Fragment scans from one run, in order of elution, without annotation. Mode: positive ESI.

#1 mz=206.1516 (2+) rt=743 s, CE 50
strong (>30%): 58.065 84.081 206.152
medium (5-30%): 50.077 52.686 70.065 71.542 151.946 181.277 224.417

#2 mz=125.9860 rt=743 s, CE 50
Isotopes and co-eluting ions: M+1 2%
strong (>30%): 44.376 51.127 60.124 84.960 101.533 102.304 108.045

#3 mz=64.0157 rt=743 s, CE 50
strong (>30%): 45.895 58.751

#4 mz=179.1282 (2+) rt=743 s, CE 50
strong (>30%): 56.904 88.518 140.180 235.844 258.334

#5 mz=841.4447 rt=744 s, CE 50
strong (>30%): 413.658 415.361 427.374 441.667 465.711 512.049 519.580 565.477 588.860 596.743 600.914 618.170 670.096 670.845 689.909 800.443 823.827

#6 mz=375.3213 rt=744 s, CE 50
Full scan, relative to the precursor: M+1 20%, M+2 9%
strong (>30%): 77.984 110.937 122.022 274.073 309.315

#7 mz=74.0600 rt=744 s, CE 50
strong (>30%): 46.065
medium (5-30%): 74.061

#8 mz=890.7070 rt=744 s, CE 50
strong (>30%): 557.742 800.494

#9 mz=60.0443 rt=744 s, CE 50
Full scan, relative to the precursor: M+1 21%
strong (>30%): 43.018 60.044
weak (<5%): 41.745 42.034

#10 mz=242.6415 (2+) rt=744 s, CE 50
strong (>30%): 58.065 84.081 88.039 240.170 242.642 306.217
medium (5-30%): 67.054 74.024 98.078 128.107 134.045 153.613 185.128 195.149 197.644 334.212 351.239 369.250

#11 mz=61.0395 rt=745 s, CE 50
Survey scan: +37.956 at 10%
strong (>30%): 61.040
medium (5-30%): 44.013 45.870 47.255

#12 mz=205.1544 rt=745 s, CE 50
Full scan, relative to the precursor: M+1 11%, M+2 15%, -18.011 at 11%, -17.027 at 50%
strong (>30%): 60.081 105.070 128.070 205.156

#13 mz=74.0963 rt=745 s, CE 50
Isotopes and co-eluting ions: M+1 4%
strong (>30%): 74.096
medium (5-30%): 46.065

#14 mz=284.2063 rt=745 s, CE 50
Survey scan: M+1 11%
strong (>30%): 76.533 86.842 109.450 128.461 131.916 166.271 188.500 199.307

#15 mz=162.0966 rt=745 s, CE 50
strong (>30%): 115.088
medium (5-30%): 50.011 52.982 87.074

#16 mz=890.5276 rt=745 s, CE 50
strong (>30%): 423.433 513.410

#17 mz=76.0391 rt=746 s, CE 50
strong (>30%): 51.287 76.039

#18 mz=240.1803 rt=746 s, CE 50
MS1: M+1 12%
strong (>30%): 193.090 223.740

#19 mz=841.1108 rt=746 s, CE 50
strong (>30%): 732.406

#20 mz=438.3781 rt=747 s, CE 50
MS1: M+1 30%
strong (>30%): 93.997 159.117 178.808 197.049

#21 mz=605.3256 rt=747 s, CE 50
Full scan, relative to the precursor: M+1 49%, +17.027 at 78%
strong (>30%): 77.502 79.610 162.014 238.416 328.599 531.256

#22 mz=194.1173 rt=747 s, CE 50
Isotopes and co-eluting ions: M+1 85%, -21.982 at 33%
strong (>30%): 135.044 194.117
medium (5-30%): 58.065 107.049

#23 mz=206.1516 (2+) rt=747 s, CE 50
strong (>30%): 84.081 206.152
medium (5-30%): 58.065 67.779 72.064 88.483 97.955 107.695 109.986 135.287 241.156

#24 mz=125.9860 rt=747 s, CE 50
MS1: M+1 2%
strong (>30%): 108.045
medium (5-30%): 78.043 80.050

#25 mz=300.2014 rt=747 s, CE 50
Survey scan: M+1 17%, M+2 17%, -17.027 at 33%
strong (>30%): 63.356 95.575 167.002 196.999

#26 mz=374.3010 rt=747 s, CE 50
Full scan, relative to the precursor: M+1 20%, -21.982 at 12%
strong (>30%): 51.131 52.697 54.156 68.894 76.418 86.494 87.534 94.703 144.168

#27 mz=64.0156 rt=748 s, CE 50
strong (>30%): 57.936

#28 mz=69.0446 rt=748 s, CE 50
strong (>30%): 69.045
medium (5-30%): 44.428 54.304 67.311

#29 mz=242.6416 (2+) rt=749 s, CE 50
strong (>30%): 58.065 84.081 88.039 240.170 306.217
medium (5-30%): 67.054 74.024 98.078 128.107 134.044 153.612 185.129 195.149 197.645 242.641 334.213 351.238 369.249

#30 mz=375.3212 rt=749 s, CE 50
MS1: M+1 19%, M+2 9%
strong (>30%): 69.226 75.587 99.975 288.842

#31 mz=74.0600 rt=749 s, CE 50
strong (>30%): 46.065
medium (5-30%): 74.060

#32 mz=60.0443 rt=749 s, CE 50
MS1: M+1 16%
strong (>30%): 43.018 60.044
weak (<5%): 42.034

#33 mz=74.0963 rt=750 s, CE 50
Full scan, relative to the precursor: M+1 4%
strong (>30%): 74.096
medium (5-30%): 46.065

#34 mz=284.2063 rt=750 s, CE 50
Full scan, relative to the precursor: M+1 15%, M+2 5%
strong (>30%): 102.966 181.082 182.796 255.273

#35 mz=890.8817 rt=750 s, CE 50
strong (>30%): 592.088

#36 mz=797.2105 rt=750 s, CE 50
strong (>30%): 408.382 423.343 454.670 480.852 504.158 524.234 538.229 579.257 592.117 625.413 630.900 669.641 695.024 718.881

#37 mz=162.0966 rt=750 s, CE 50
strong (>30%): 115.088
medium (5-30%): 56.927 61.496

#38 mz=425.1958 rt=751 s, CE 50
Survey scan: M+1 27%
strong (>30%): 50.112 66.610 73.145 111.616 113.560 160.624 220.428 295.771

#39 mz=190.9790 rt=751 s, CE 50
strong (>30%): 53.246 62.636 72.874 105.917 133.900

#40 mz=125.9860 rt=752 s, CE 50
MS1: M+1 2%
strong (>30%): 74.161 84.960 108.045
medium (5-30%): 65.271 71.428 88.462

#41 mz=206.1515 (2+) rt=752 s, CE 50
strong (>30%): 58.065 206.152
medium (5-30%): 52.699 60.123 69.101 84.081 90.535 228.418 257.558 318.104 341.999 399.902

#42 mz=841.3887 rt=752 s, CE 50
strong (>30%): 565.101 781.440

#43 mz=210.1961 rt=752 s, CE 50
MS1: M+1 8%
strong (>30%): 60.542 158.802 162.805 190.283

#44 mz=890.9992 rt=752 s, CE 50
strong (>30%): 529.893 638.002 758.962

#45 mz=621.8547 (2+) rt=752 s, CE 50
strong (>30%): 164.024 538.880

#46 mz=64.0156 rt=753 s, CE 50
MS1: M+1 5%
strong (>30%): 45.837 53.963

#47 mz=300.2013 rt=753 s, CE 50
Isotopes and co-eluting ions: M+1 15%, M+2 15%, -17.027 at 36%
strong (>30%): 60.542 94.727 165.542

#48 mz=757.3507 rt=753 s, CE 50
strong (>30%): 84.081 86.096 110.072 231.113 287.755 317.193 546.846

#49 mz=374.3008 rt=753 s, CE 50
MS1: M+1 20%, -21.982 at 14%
strong (>30%): 56.157 65.356 71.143 211.092 317.422

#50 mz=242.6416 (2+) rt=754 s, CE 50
strong (>30%): 58.065 84.081 88.039 240.170 242.642
medium (5-30%): 67.054 74.024 83.813 98.078 116.035 128.107 134.045 153.612 185.128 271.922 306.218 351.240 369.249

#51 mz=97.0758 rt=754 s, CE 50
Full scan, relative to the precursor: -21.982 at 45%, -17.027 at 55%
strong (>30%): 97.076
medium (5-30%): 66.398

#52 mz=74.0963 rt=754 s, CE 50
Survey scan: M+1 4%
strong (>30%): 74.096
medium (5-30%): 46.065

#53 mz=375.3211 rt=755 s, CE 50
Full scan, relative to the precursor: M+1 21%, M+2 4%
strong (>30%): 53.807 55.659 67.119 75.164 219.114

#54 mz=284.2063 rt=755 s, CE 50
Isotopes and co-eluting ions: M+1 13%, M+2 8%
strong (>30%): 51.099 92.525 100.088 189.915 262.381

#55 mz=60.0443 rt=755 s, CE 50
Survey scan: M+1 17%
strong (>30%): 43.018 60.044
weak (<5%): 40.966 42.034

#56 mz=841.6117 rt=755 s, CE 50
strong (>30%): 552.618 630.239

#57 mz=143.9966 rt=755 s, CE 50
strong (>30%): 70.065 72.081 98.060

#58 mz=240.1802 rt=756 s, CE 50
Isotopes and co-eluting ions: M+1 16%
strong (>30%): 61.376 77.072 115.004 139.122 151.327

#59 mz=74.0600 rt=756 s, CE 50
strong (>30%): 46.065
medium (5-30%): 74.060

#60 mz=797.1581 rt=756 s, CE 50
strong (>30%): 412.139 418.794 422.078 442.700 491.881 533.955 550.637 555.829 608.671 617.969 699.095

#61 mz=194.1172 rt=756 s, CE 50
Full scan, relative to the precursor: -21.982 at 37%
strong (>30%): 135.044 194.118
medium (5-30%): 58.065 107.049

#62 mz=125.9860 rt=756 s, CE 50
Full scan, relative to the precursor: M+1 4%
strong (>30%): 53.917 66.078 80.050 108.045

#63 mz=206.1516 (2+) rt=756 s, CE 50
strong (>30%): 58.065 84.081 206.151
medium (5-30%): 63.418 81.313 152.298 258.955 393.322

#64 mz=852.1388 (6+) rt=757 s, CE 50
strong (>30%): 428.975 2115.714 2289.521 2387.907 3682.089

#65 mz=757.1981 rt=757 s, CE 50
strong (>30%): 84.081 86.097 110.072 117.883 137.125

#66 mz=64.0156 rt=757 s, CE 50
strong (>30%): 41.823 42.497 43.425 44.715 45.098 46.565 47.532 48.588 49.206 49.746 50.901 51.633 52.515 52.919 55.693 55.723 56.458 57.001

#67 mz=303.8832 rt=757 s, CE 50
strong (>30%): 58.065 91.054
medium (5-30%): 212.236
weak (<5%): 185.128

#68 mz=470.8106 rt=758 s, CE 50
strong (>30%): 54.393 65.585 91.641 96.566 168.013 228.430 248.322 253.998

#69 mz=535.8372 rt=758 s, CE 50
strong (>30%): 80.101 88.337 90.932 100.966 168.478

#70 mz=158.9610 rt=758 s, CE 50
strong (>30%): 47.983 72.081 75.038 118.949

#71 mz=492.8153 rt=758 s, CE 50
strong (>30%): 56.973 111.889 353.791 365.630

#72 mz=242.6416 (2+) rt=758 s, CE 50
strong (>30%): 58.065 65.490 78.374 84.081 88.039 92.321 141.799 167.396 306.218
medium (5-30%): 73.352

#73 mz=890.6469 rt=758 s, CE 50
strong (>30%): 1369.824 5376.060

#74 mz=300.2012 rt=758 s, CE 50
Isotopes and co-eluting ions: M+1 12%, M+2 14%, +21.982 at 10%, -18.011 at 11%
strong (>30%): 58.746 84.798

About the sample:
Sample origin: Homo sapiens (uninfected)
Instrument: Thermo Orbitrap Exploris 240
Time: 8 h
Treatment: vehicle (DMSO)
Material: red blood cells
Health: uninfected
Run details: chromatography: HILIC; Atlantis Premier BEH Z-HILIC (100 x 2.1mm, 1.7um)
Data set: A Metabolite-Based Resistance Mechanism Against Malaria
Repository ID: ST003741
